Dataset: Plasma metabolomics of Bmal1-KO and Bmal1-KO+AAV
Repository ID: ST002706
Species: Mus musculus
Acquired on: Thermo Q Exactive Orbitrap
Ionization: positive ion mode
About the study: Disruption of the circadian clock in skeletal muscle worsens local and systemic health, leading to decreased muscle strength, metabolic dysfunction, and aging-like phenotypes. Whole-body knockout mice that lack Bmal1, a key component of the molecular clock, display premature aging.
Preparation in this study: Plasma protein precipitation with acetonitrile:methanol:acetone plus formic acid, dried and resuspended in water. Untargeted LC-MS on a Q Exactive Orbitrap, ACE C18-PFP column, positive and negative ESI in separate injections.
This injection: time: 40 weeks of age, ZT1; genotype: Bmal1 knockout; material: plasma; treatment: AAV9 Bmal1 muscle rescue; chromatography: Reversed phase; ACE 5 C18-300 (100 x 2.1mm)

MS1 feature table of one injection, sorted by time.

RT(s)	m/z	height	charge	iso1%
55	360.979	1.8e5	-	-
55	174.849	1.7e5	-	-
55	159.138	1.5e5	-	-
55	223.063	1.2e5	-	-
55	253.118	1.2e5	-	-
55	115.076	3.8e5	-	-
55	318.969	1.8e5	-	-
55	323.073	1.4e5	-	-
55	105.034	1.2e5	-	-
55	198.097	4.9e5	-	-
55	120.987	3.5e5	-	-
55	117.091	2.3e5	-	-
55	136.961	1.5e5	-	-
55	278.982	1.5e5	-	-
55	131.106	1.3e5	-	-
55	134.027	3.8e5	-	-
55	217.107	2.6e5	-	-
55	104.077	1.8e5	-	-
55	125.059	1.6e5	-	-
55	171.138	1.4e5	-	-
55	121.101	1.3e5	-	-
55	88.076	1.3e5	-	-
55	103.087	1.3e5	-	-
55	136.021	1.2e5	-	-
55	95.086	1.2e5	-	-
55	85.029	8.4e5	-	-
55	112.051	2.5e5	-	-
55	263.061	1.5e5	-	-
55	137.060	1.3e5	-	-
55	103.076	1.3e5	-	-
56	180.086	2.0e5	-	-
56	139.531	1.8e5	-	-
56	257.073	4.2e5	-	-
56	296.065	2.5e5	-	-
56	350.951	2.3e5	-	-
56	372.933	2.0e5	-	-
56	356.959	1.6e5	-	-
56	280.091	1.6e5	-	-
56	352.948	1.2e5	-	-
56	130.966	1.2e5	-	-
